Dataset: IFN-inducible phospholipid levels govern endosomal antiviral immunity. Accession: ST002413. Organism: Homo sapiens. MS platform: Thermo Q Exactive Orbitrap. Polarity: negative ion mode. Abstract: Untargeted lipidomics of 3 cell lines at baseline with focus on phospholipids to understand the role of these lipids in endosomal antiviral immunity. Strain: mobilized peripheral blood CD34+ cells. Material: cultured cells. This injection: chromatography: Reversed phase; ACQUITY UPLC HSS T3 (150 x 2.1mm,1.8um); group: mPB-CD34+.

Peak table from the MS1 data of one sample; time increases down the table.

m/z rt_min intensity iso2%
388.9857 1.15 1.1e6 -
1059.0293 1.15 9.7e5 -
1015.0234 1.15 7.9e5 -
1045.0117 1.15 7.2e5 -
784.9871 1.15 6.7e5 -
1207.0598 1.15 6.4e5 -
746.9912 1.15 6.0e5 -
866.9898 1.15 5.5e5 -
664.9868 1.15 4.9e5 -
828.9965 1.15 4.6e5 -
1097.0275 1.15 4.5e5 -
1193.0441 1.15 4.4e5 -
156.9903 1.15 3.8e5 -
814.9772 1.15 3.4e5 -
500.9791 1.15 3.2e5 -
919.0054 1.15 3.1e5 -
1206.9768 1.15 3.0e5 -
1110.9591 1.15 3.0e5 -
896.9823 1.15 2.8e5 -
1058.9464 1.15 2.6e5 -
1001.0091 1.15 1.9e5 -
528.9686 1.17 1.6e6 -
620.9805 1.17 7.8e5 -
702.9836 1.17 7.8e5 -
538.9772 1.17 6.1e5 -
582.9822 1.17 4.9e5 -
948.9927 1.17 4.4e5 -
550.9518 1.17 4.2e5 -
837.0029 1.17 4.1e5 -
306.9824 1.17 3.5e5 -
1030.9919 1.17 3.3e5 -
732.9747 1.17 2.9e5 -
821.0057 1.17 2.6e5 -
568.9665 1.17 2.5e5 -
650.9702 1.17 2.5e5 -
364.9619 1.19 2.7e6 -
610.9718 1.19 8.6e5 -
700.9432 1.19 6.5e5 -
590.9904 1.19 6.1e5 -
672.9950 1.19 6.1e5 -
596.9561 1.19 5.4e5 -
782.9491 1.19 5.1e5 -
618.9392 1.19 4.3e5 -
754.9993 1.19 3.9e5 -
544.9426 1.19 3.6e5 -
716.9164 1.19 2.6e5 -
739.0029 1.19 2.5e5 -
656.9987 1.19 2.1e5 -
768.9307 1.19 2.1e5 -
606.9647 1.19 1.7e5 -
506.9030 1.19 1.5e5 -
282.9587 1.21 3.5e6 -
350.9465 1.21 1.2e6 -
432.9497 1.21 1.1e6 -
514.9530 1.21 8.7e5 -
508.9870 1.21 6.6e5 -
260.9766 1.21 6.2e5 -
200.9546 1.21 5.4e5 -
426.9835 1.21 4.9e5 -
298.9326 1.21 4.3e5 -
380.9362 1.21 4.0e5 -
462.9397 1.21 3.7e5 -
194.9885 1.21 3.4e5 -
344.9804 1.21 3.2e5 -
427.0200 1.21 3.1e5 -
686.9271 1.21 2.9e5 -
500.9376 1.21 2.8e5 -
509.0231 1.21 2.4e5 -
536.9357 1.21 2.4e5 -
574.9953 1.21 2.4e5 -
530.9270 1.21 2.3e5 -
612.9294 1.21 2.2e5 -
642.9831 1.21 2.2e5 -
582.9403 1.21 2.1e5 -
604.9232 1.21 2.1e5 -
724.9871 1.21 2.0e5 -
448.9239 1.21 2.0e5 -
374.9702 1.21 1.8e5 -
262.9769 1.21 1.8e5 -
424.9000 1.21 1.8e5 -
560.9796 1.21 1.7e5 -
588.9061 1.21 1.5e5 -
492.9921 1.21 1.5e5 -
410.9887 1.21 1.5e5 -
524.9611 1.21 1.3e5 -
454.9322 1.21 1.1e5 -
494.9714 1.21 1.1e5 -
577.0110 1.21 1.1e5 -
702.8999 1.21 9.7e4 -
408.9052 1.21 9.4e4 -
178.9724 1.23 1.6e6 -
268.9430 1.23 1.4e6 -
345.0168 1.23 3.4e5 -
336.9309 1.23 3.2e5 -
418.9342 1.23 3.2e5 -
331.0012 1.23 2.6e5 -
342.8966 1.23 2.5e5 -
413.0046 1.23 2.4e5 -
260.8933 1.23 2.4e5 -
366.9204 1.23 1.9e5 -
284.9171 1.23 1.9e5 -
246.9608 1.23 1.9e5 -
495.0080 1.23 1.8e5 -
263.0135 1.23 1.6e5 -
186.9388 1.23 1.6e5 -
410.8844 1.23 1.5e5 -
396.9729 1.23 1.3e5 -
398.9887 1.23 9.7e4 -
244.8983 1.23 9.2e4 -
320.9147 1.23 7.7e4 -
358.8710 1.23 6.9e4 -
434.9081 1.23 5.8e4 -
440.9163 1.23 5.0e4 -
164.9567 1.26 4.6e5 -
254.9273 1.26 2.4e5 -
216.9288 1.26 2.0e5 -
328.8811 1.26 1.3e5 -
181.0092 1.26 1.2e5 -
154.9277 1.26 1.2e5 -
248.9976 1.26 8.9e4 -
198.9180 1.26 8.5e4 -
314.9699 1.26 7.1e4 -
288.8885 1.26 6.4e4 -
382.9576 1.26 6.0e4 -
246.9819 1.26 6.0e4 -
232.9661 1.26 5.3e4 -
150.0668 1.26 5.0e4 -
166.9934 1.26 4.5e4 -
336.8890 1.26 4.1e4 -
322.9151 1.26 4.1e4 -
194.9466 1.28 6.0e4 -
176.9358 1.28 5.5e4 -
203.0328 1.35 1.8e5 -
164.0714 1.35 9.9e4 -
609.1853 1.38 1.0e5 -
579.1746 1.38 4.8e4 -
315.1827 1.38 4.4e4 -
168.9891 1.40 1.3e5 -
160.9352 1.43 4.0e4 -
243.1610 1.52 1.2e5 -
242.1769 1.69 6.6e5 -
150.0668 1.74 4.0e4 -
165.0406 2.26 1.7e5 6
151.0396 2.28 1.1e5 -
217.0035 2.33 4.7e5 -
234.9765 2.34 2.8e5 -
236.9721 2.34 1.1e5 -
178.0985 2.39 5.4e4 -
235.9744 2.56 3.8e5 -
201.0257 2.56 1.1e5 -
187.0099 2.58 3.8e4 -
150.0668 2.60 4.6e4 -
223.0289 2.67 6.6e4 -
164.0826 2.67 3.8e4 -
225.1113 2.69 7.8e4 -
319.0710 2.69 6.0e4 -
320.0685 2.69 5.3e4 -
301.0983 2.69 5.2e4 -
202.9876 2.78 1.8e5 -
177.9681 3.06 8.4e4 -
318.9812 3.14 2.0e5 -
362.9714 3.14 8.6e4 -
221.9585 3.14 5.8e4 -
337.1884 3.44 6.9e4 -
351.2040 3.45 1.8e5 2
248.0809 3.61 1.2e5 -
368.9781 3.64 2.7e5 -
412.9682 3.64 1.2e5 -
447.1363 3.64 3.9e5 4
179.0713 3.68 3.3e5 -
157.1230 3.68 1.3e5 -
497.1697 3.72 9.7e4 -
160.9352 3.91 4.3e4 -
283.1928 3.98 4.6e4 -
282.2087 4.24 9.3e4 -
247.0333 4.25 5.5e4 -
223.0289 4.26 4.7e5 10
239.0604 4.26 2.5e5 10
224.0281 4.26 6.5e4 6
171.1388 4.43 7.8e4 -
211.1343 4.63 8.8e4 -
379.2354 4.69 1.4e5 3
365.2196 4.69 6.2e4 -
401.3038 4.70 1.4e5 -
387.2883 4.70 9.3e4 -
265.1487 4.83 5.0e7 4
297.1542 4.83 1.1e6 -
553.2871 4.83 6.1e5 -
350.1268 4.83 5.5e5 3
365.0744 4.83 2.2e5 -
347.1523 4.83 2.1e5 -
333.1367 4.83 1.8e5 -
241.1912 4.83 1.6e5 -
265.5977 4.83 8.2e4 -
243.9003 4.83 7.2e4 -
190.8592 4.83 7.2e4 -
347.1887 4.83 6.6e4 -
299.1501 4.83 6.3e4 -
264.6980 4.83 5.7e4 -
323.1076 4.83 4.9e4 -
